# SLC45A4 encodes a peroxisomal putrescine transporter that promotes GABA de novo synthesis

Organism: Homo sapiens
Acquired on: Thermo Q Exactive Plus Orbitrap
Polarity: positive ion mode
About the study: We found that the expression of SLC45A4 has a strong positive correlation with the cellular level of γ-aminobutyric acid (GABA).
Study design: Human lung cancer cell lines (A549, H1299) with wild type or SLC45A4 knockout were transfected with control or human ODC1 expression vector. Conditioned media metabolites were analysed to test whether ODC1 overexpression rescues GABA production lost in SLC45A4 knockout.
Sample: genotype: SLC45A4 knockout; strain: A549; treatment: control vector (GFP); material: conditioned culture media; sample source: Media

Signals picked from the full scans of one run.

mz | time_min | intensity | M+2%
288.254 | 16.10 | 4.0e4 | -
239.164 | 16.11 | 3.9e4 | -
194.139 | 16.11 | 3.9e4 | -
185.117 | 16.11 | 6.0e4 | -
112.076 | 16.11 | 5.7e4 | -
240.108 | 16.11 | 4.2e4 | -
278.212 | 16.13 | 4.0e4 | -
222.149 | 16.13 | 4.0e4 | -
112.112 | 16.13 | 3.8e4 | -
162.113 | 16.13 | 3.8e4 | -
195.114 | 16.14 | 7.5e4 | -
205.143 | 16.14 | 6.1e4 | -
109.102 | 16.14 | 5.4e4 | -
244.166 | 16.14 | 4.5e4 | -
126.066 | 16.14 | 4.3e4 | -
198.185 | 16.14 | 3.8e4 | -
170.137 | 16.14 | 4.1e4 | -
194.997 | 16.15 | 4.2e4 | -
206.067 | 16.15 | 3.9e4 | -
131.086 | 16.16 | 1.4e5 | -
126.055 | 16.16 | 4.0e4 | -
185.081 | 16.16 | 4.0e4 | -
142.123 | 16.16 | 3.8e4 | -
172.097 | 16.17 | 8.4e4 | -
169.086 | 16.17 | 7.4e4 | -
724.469 | 16.17 | 4.3e4 | -
85.040 | 16.17 | 7.2e4 | -
237.133 | 16.17 | 6.7e4 | -
186.953 | 16.17 | 5.8e4 | -
451.288 | 16.17 | 4.3e4 | -
280.175 | 16.17 | 4.1e4 | -
120.102 | 16.17 | 3.8e4 | -
137.096 | 16.17 | 3.7e4 | -
392.288 | 16.17 | 3.7e4 | -
167.107 | 16.18 | 6.2e4 | -
262.165 | 16.18 | 5.8e4 | -
256.264 | 16.18 | 4.3e4 | -
139.135 | 16.18 | 4.1e4 | -
130.159 | 16.18 | 3.8e4 | -
224.186 | 16.18 | 4.4e4 | -
114.055 | 16.19 | 4.6e4 | -
207.018 | 16.19 | 4.5e4 | -
241.105 | 16.19 | 4.2e4 | -
326.196 | 16.19 | 3.9e4 | -
180.095 | 16.20 | 5.6e4 | -
213.160 | 16.21 | 4.8e4 | -
268.176 | 16.21 | 4.6e4 | -
211.096 | 16.21 | 6.7e4 | -
150.113 | 16.21 | 4.8e4 | -
170.137 | 16.22 | 4.6e4 | -
606.369 | 16.22 | 4.5e4 | -
153.103 | 16.22 | 4.2e4 | -
206.067 | 16.22 | 4.1e4 | -
216.160 | 16.22 | 3.9e4 | -
186.149 | 16.22 | 3.9e4 | -
210.113 | 16.23 | 6.8e4 | -
354.264 | 16.23 | 4.8e4 | -
237.164 | 16.23 | 4.4e4 | -
193.123 | 16.23 | 4.3e4 | -
171.113 | 16.23 | 4.0e4 | -
244.155 | 16.23 | 4.0e4 | -
100.051 | 16.23 | 3.8e4 | -
226.165 | 16.23 | 4.8e4 | -
200.989 | 16.23 | 4.1e4 | -
230.989 | 16.23 | 4.0e4 | -
194.139 | 16.23 | 3.9e4 | -
116.046 | 16.24 | 1.2e5 | -
183.113 | 16.26 | 4.0e4 | -
202.107 | 16.26 | 3.9e4 | -
227.089 | 16.27 | 3.8e4 | -
151.087 | 16.27 | 4.1e4 | -
198.185 | 16.28 | 3.9e4 | -
193.118 | 16.29 | 5.1e4 | -
141.091 | 16.29 | 4.7e4 | -
414.270 | 16.29 | 4.6e4 | -
168.066 | 16.29 | 4.3e4 | -
219.134 | 16.29 | 1.8e5 | -
177.112 | 16.29 | 8.0e4 | -
433.284 | 16.29 | 4.4e4 | -
202.144 | 16.30 | 6.7e4 | -
429.275 | 16.30 | 3.8e4 | -
197.090 | 16.30 | 3.8e4 | -
206.067 | 16.30 | 3.7e4 | -
171.113 | 16.30 | 3.7e4 | -
281.159 | 16.30 | 4.5e4 | -
280.175 | 16.30 | 4.1e4 | -
153.103 | 16.30 | 3.9e4 | -
173.081 | 16.31 | 4.0e4 | -
100.087 | 16.32 | 4.3e4 | -
168.102 | 16.33 | 8.1e4 | -
131.082 | 16.33 | 4.5e4 | -
276.196 | 16.33 | 4.5e4 | -
451.288 | 16.33 | 4.0e4 | -
125.096 | 16.33 | 3.9e4 | -
151.087 | 16.35 | 4.1e4 | -
124.040 | 16.35 | 4.2e4 | -
206.129 | 16.36 | 4.2e4 | -
280.175 | 16.36 | 3.9e4 | -
139.135 | 16.36 | 3.8e4 | -
100.087 | 16.39 | 4.0e4 | -
237.164 | 16.39 | 4.0e4 | -
200.968 | 16.39 | 4.9e4 | -
214.983 | 16.40 | 5.5e4 | -
170.137 | 16.40 | 3.8e4 | -
141.102 | 16.40 | 4.3e4 | -
213.160 | 16.40 | 4.0e4 | -
280.162 | 16.41 | 1.6e5 | -
193.107 | 16.41 | 1.2e5 | -
195.114 | 16.41 | 7.6e4 | -
256.263 | 16.41 | 4.8e4 | -
194.139 | 16.41 | 4.1e4 | -
246.170 | 16.41 | 3.8e4 | -
96.045 | 16.42 | 1.2e5 | -
123.081 | 16.42 | 9.2e4 | -
201.073 | 16.42 | 5.1e4 | -
194.147 | 16.42 | 4.3e4 | -
451.288 | 16.42 | 4.2e4 | -
222.149 | 16.42 | 4.1e4 | -
207.018 | 16.42 | 4.0e4 | -
111.067 | 16.42 | 3.9e4 | -
548.364 | 16.42 | 1.1e5 | -
238.092 | 16.42 | 5.9e4 | -
302.196 | 16.42 | 4.4e4 | -
207.159 | 16.42 | 4.1e4 | -
239.164 | 16.42 | 3.7e4 | -
184.118 | 16.43 | 8.1e4 | -
88.040 | 16.44 | 8.4e4 | -
100.087 | 16.44 | 4.1e4 | -
328.145 | 16.45 | 6.9e4 | -
429.275 | 16.45 | 4.2e4 | -
268.176 | 16.45 | 3.9e4 | -
208.935 | 16.45 | 6.1e4 | -
173.079 | 16.45 | 4.3e4 | -
98.061 | 16.46 | 5.9e4 | -
194.997 | 16.46 | 4.3e4 | -
216.123 | 16.46 | 4.3e4 | -
101.035 | 16.47 | 7.4e4 | -
218.139 | 16.47 | 4.4e4 | -
170.137 | 16.47 | 4.4e4 | -
222.170 | 16.47 | 4.0e4 | -
213.148 | 16.47 | 3.9e4 | -
336.202 | 16.48 | 4.0e4 | -
244.191 | 16.48 | 1.5e5 | -
111.081 | 16.48 | 8.0e4 | -
162.112 | 16.48 | 4.5e4 | -
266.124 | 16.48 | 4.2e4 | -
281.159 | 16.48 | 4.1e4 | -
100.051 | 16.48 | 3.8e4 | -
193.123 | 16.49 | 4.0e4 | -
126.066 | 16.49 | 3.7e4 | -
117.030 | 16.50 | 4.0e4 | -
200.989 | 16.51 | 4.0e4 | -
151.087 | 16.51 | 4.6e4 | -
200.005 | 16.51 | 3.9e4 | -
217.118 | 16.52 | 5.3e4 | -
240.108 | 16.52 | 4.4e4 | -
196.097 | 16.53 | 7.4e4 | -
175.001 | 16.53 | 7.0e4 | -
211.096 | 16.54 | 7.1e4 | -
158.081 | 16.54 | 5.3e4 | -
171.113 | 16.54 | 3.9e4 | -
278.212 | 16.54 | 3.8e4 | -
237.164 | 16.54 | 3.7e4 | -
89.071 | 16.54 | 1.5e5 | -
503.330 | 16.54 | 5.3e4 | -
246.170 | 16.54 | 4.3e4 | -
120.102 | 16.54 | 3.8e4 | -
202.107 | 16.55 | 4.6e4 | -
222.170 | 16.55 | 3.9e4 | -
112.112 | 16.55 | 3.9e4 | -
171.102 | 16.56 | 7.2e4 | -
206.129 | 16.56 | 4.3e4 | -
181.122 | 16.56 | 4.2e4 | -
209.129 | 16.57 | 8.2e4 | -
107.071 | 16.57 | 1.3e5 | -
429.275 | 16.57 | 4.8e4 | -
187.144 | 16.57 | 3.7e4 | -
216.160 | 16.58 | 4.2e4 | -
222.149 | 16.58 | 4.2e4 | -
194.139 | 16.58 | 3.9e4 | -
211.097 | 16.58 | 6.2e4 | -
87.067 | 16.58 | 3.9e4 | -
210.097 | 16.59 | 1.2e5 | -
198.113 | 16.59 | 5.8e4 | -
212.128 | 16.59 | 4.1e4 | -
336.202 | 16.59 | 3.9e4 | -
166.052 | 16.59 | 3.8e4 | -
228.159 | 16.59 | 3.7e4 | -
182.139 | 16.60 | 4.1e4 | -
190.108 | 16.60 | 3.9e4 | -
143.082 | 16.61 | 4.5e4 | -
84.045 | 16.61 | 4.4e4 | -
144.066 | 16.62 | 4.2e4 | -
185.081 | 16.62 | 4.1e4 | -
115.062 | 16.62 | 3.7e4 | -
186.149 | 16.62 | 4.2e4 | -
187.144 | 16.63 | 3.9e4 | -
153.103 | 16.63 | 3.7e4 | -
97.065 | 16.64 | 6.2e4 | -
213.148 | 16.64 | 4.3e4 | -
227.128 | 16.64 | 7.2e4 | -
247.034 | 16.64 | 4.5e4 | -
272.258 | 16.64 | 4.0e4 | -
253.044 | 16.64 | 3.9e4 | -
196.133 | 16.64 | 3.7e4 | -
271.079 | 16.65 | 1.6e5 | -
173.079 | 16.65 | 4.6e4 | -
168.066 | 16.65 | 4.0e4 | -
404.249 | 16.65 | 7.2e4 | -
318.264 | 16.65 | 5.7e4 | -
226.165 | 16.65 | 4.5e4 | -
432.281 | 16.66 | 2.0e5 | -
97.040 | 16.66 | 1.7e5 | -
115.076 | 16.66 | 8.4e4 | -
244.227 | 16.66 | 4.9e4 | -
211.133 | 16.66 | 4.3e4 | -
255.207 | 16.66 | 4.3e4 | -
206.102 | 16.66 | 4.0e4 | -
281.159 | 16.66 | 3.8e4 | -
170.118 | 16.67 | 1.8e5 | -
302.269 | 16.67 | 5.0e4 | -
117.066 | 16.67 | 4.5e4 | -
214.180 | 16.67 | 4.5e4 | -
198.185 | 16.67 | 4.4e4 | -
194.997 | 16.67 | 4.3e4 | -
230.175 | 16.67 | 7.6e4 | -
156.102 | 16.67 | 7.5e4 | -
211.096 | 16.68 | 6.9e4 | -
302.196 | 16.68 | 4.4e4 | -
376.211 | 16.68 | 4.2e4 | -
327.201 | 16.68 | 4.0e4 | -
130.159 | 16.68 | 3.9e4 | -
268.176 | 16.69 | 4.2e4 | -
280.175 | 16.69 | 4.0e4 | -
139.075 | 16.70 | 4.7e4 | -
724.469 | 16.70 | 4.2e4 | -
227.089 | 16.70 | 4.1e4 | -
162.113 | 16.70 | 4.1e4 | -
395.239 | 16.70 | 3.8e4 | -
142.086 | 16.70 | 5.6e4 | -
241.105 | 16.70 | 4.7e4 | -
272.258 | 16.70 | 4.1e4 | -
120.102 | 16.70 | 3.9e4 | -
242.175 | 16.71 | 1.2e5 | -
100.087 | 16.71 | 3.7e4 | -
256.264 | 16.71 | 4.5e4 | -
200.968 | 16.71 | 4.2e4 | -
200.023 | 16.71 | 3.8e4 | -
283.175 | 16.72 | 1.6e5 | -
213.153 | 16.72 | 6.0e4 | -
201.123 | 16.72 | 4.3e4 | -
139.112 | 16.72 | 3.9e4 | -
336.202 | 16.72 | 3.8e4 | -
150.113 | 16.73 | 4.6e4 | -
197.128 | 16.73 | 4.4e4 | -
278.212 | 16.73 | 4.2e4 | -
155.107 | 16.73 | 5.9e4 | -
126.066 | 16.73 | 4.0e4 | -
143.082 | 16.73 | 4.0e4 | -
151.087 | 16.74 | 4.8e4 | -
183.113 | 16.75 | 4.4e4 | -
135.102 | 16.76 | 5.7e4 | -
181.134 | 16.76 | 4.4e4 | -
182.139 | 16.76 | 4.0e4 | -
451.288 | 16.77 | 4.7e4 | -
281.159 | 16.77 | 4.5e4 | -
222.170 | 16.77 | 3.8e4 | -
152.100 | 16.77 | 2.2e5 | -
355.233 | 16.77 | 7.3e4 | -
137.096 | 16.77 | 4.2e4 | -
126.055 | 16.79 | 3.8e4 | -
194.139 | 16.79 | 3.7e4 | -
123.117 | 16.80 | 4.5e4 | -
203.053 | 16.81 | 4.5e4 | -
111.067 | 16.81 | 3.8e4 | -
211.096 | 16.81 | 6.2e4 | -
246.170 | 16.81 | 4.5e4 | -
415.779 | 16.81 | 4.4e4 | -
240.108 | 16.81 | 4.1e4 | -
476.307 | 16.82 | 1.3e5 | -
520.333 | 16.82 | 7.6e4 | -
433.284 | 16.82 | 4.2e4 | -
395.239 | 16.82 | 3.7e4 | -
205.107 | 16.82 | 3.7e4 | -
261.131 | 16.83 | 3.9e4 | -
185.129 | 16.83 | 6.3e4 | -
448.276 | 16.83 | 3.7e4 | -
234.134 | 16.84 | 1.7e5 | -
84.045 | 16.84 | 3.9e4 | -
142.123 | 16.84 | 3.8e4 | -
173.129 | 16.84 | 3.7e4 | -
196.133 | 16.85 | 4.3e4 | -
166.052 | 16.85 | 4.2e4 | -
211.133 | 16.85 | 4.0e4 | -
206.103 | 16.85 | 4.0e4 | -
181.122 | 16.85 | 3.9e4 | -
208.118 | 16.86 | 6.7e4 | -
481.317 | 16.86 | 6.5e4 | -
267.120 | 16.86 | 6.4e4 | -
562.343 | 16.86 | 5.4e4 | -
215.053 | 16.86 | 3.7e4 | -
168.066 | 16.86 | 4.1e4 | -
216.160 | 16.87 | 4.0e4 | -
151.087 | 16.87 | 4.9e4 | -
327.201 | 16.87 | 4.6e4 | -
187.144 | 16.87 | 3.7e4 | -
592.390 | 16.88 | 9.7e4 | -
186.149 | 16.88 | 4.1e4 | -
207.159 | 16.88 | 4.0e4 | -
103.051 | 16.89 | 5.0e4 | -
181.170 | 16.89 | 4.4e4 | -
134.118 | 16.89 | 3.7e4 | -
124.097 | 16.90 | 1.0e5 | -
240.152 | 16.90 | 8.2e4 | -
211.096 | 16.90 | 6.7e4 | -
202.108 | 16.90 | 4.4e4 | -
433.284 | 16.90 | 4.1e4 | -
120.102 | 16.92 | 4.7e4 | -
197.122 | 16.92 | 9.6e4 | -
183.102 | 16.93 | 1.3e5 | -
206.129 | 16.93 | 4.5e4 | -
207.159 | 16.93 | 4.4e4 | -
222.149 | 16.93 | 4.2e4 | -
268.176 | 16.93 | 4.1e4 | -
224.186 | 16.93 | 4.5e4 | -
218.139 | 16.93 | 4.2e4 | -
220.925 | 16.94 | 1.6e5 | -
451.289 | 16.94 | 5.1e4 | -
187.144 | 16.94 | 4.4e4 | -
186.953 | 16.94 | 4.3e4 | -
239.164 | 16.94 | 4.2e4 | -
227.089 | 16.94 | 4.0e4 | -
196.133 | 16.94 | 4.0e4 | -
201.124 | 16.94 | 3.9e4 | -
276.196 | 16.95 | 4.8e4 | -
253.044 | 16.95 | 4.4e4 | -
222.170 | 16.95 | 4.2e4 | -
123.117 | 16.95 | 3.8e4 | -
130.123 | 16.95 | 3.8e4 | -
280.954 | 16.95 | 3.7e4 | -
200.989 | 16.95 | 5.1e4 | -
182.082 | 16.95 | 4.1e4 | -
258.170 | 16.95 | 3.8e4 | -
100.051 | 16.95 | 3.8e4 | -
231.084 | 16.95 | 3.8e4 | -
371.252 | 16.96 | 6.3e4 | -
261.131 | 16.96 | 4.7e4 | -
112.112 | 16.96 | 3.8e4 | -
197.090 | 16.96 | 6.2e4 | -
180.159 | 16.96 | 3.8e4 | -
225.110 | 16.97 | 4.3e4 | -
327.201 | 16.97 | 4.0e4 | -
281.159 | 16.98 | 3.8e4 | -
302.196 | 16.99 | 4.4e4 | -
214.180 | 16.99 | 3.8e4 | -
164.930 | 16.99 | 1.7e5 | -
211.096 | 16.99 | 6.2e4 | -
151.087 | 16.99 | 5.0e4 | -
142.939 | 16.99 | 4.7e4 | -
124.040 | 16.99 | 4.3e4 | -
139.112 | 16.99 | 4.0e4 | -
246.170 | 16.99 | 3.9e4 | -
451.288 | 17.00 | 5.3e4 | -
216.159 | 17.00 | 5.0e4 | -
202.107 | 17.02 | 4.2e4 | -
227.089 | 17.02 | 4.1e4 | -
166.052 | 17.02 | 4.0e4 | -
87.067 | 17.02 | 4.9e4 | -
197.128 | 17.02 | 4.3e4 | -
196.133 | 17.02 | 3.8e4 | -
178.022 | 17.03 | 1.4e5 | -
194.147 | 17.03 | 4.4e4 | -
256.263 | 17.03 | 4.0e4 | -
144.066 | 17.03 | 3.9e4 | -
606.370 | 17.05 | 4.3e4 | -
211.133 | 17.05 | 4.0e4 | -
206.102 | 17.05 | 3.9e4 | -
446.260 | 17.05 | 3.9e4 | -
255.120 | 17.06 | 3.8e4 | -
252.189 | 17.06 | 3.8e4 | -
211.096 | 17.06 | 5.5e4 | -
159.077 | 17.06 | 3.7e4 | -
203.053 | 17.08 | 3.9e4 | -
473.301 | 17.08 | 3.7e4 | -
146.165 | 17.09 | 4.5e4 | -
206.129 | 17.09 | 4.0e4 | -
429.275 | 17.09 | 4.7e4 | -
134.118 | 17.09 | 4.5e4 | -
393.265 | 17.11 | 9.7e4 | -
180.159 | 17.11 | 4.2e4 | -
130.123 | 17.11 | 4.1e4 | -
143.082 | 17.11 | 3.9e4 | -
415.779 | 17.11 | 4.9e4 | -
302.269 | 17.11 | 4.1e4 | -
407.262 | 17.12 | 3.9e4 | -
255.120 | 17.12 | 3.9e4 | -
236.149 | 17.12 | 3.7e4 | -
125.032 | 17.12 | 6.3e4 | -
227.089 | 17.12 | 4.0e4 | -
184.097 | 17.12 | 3.9e4 | -
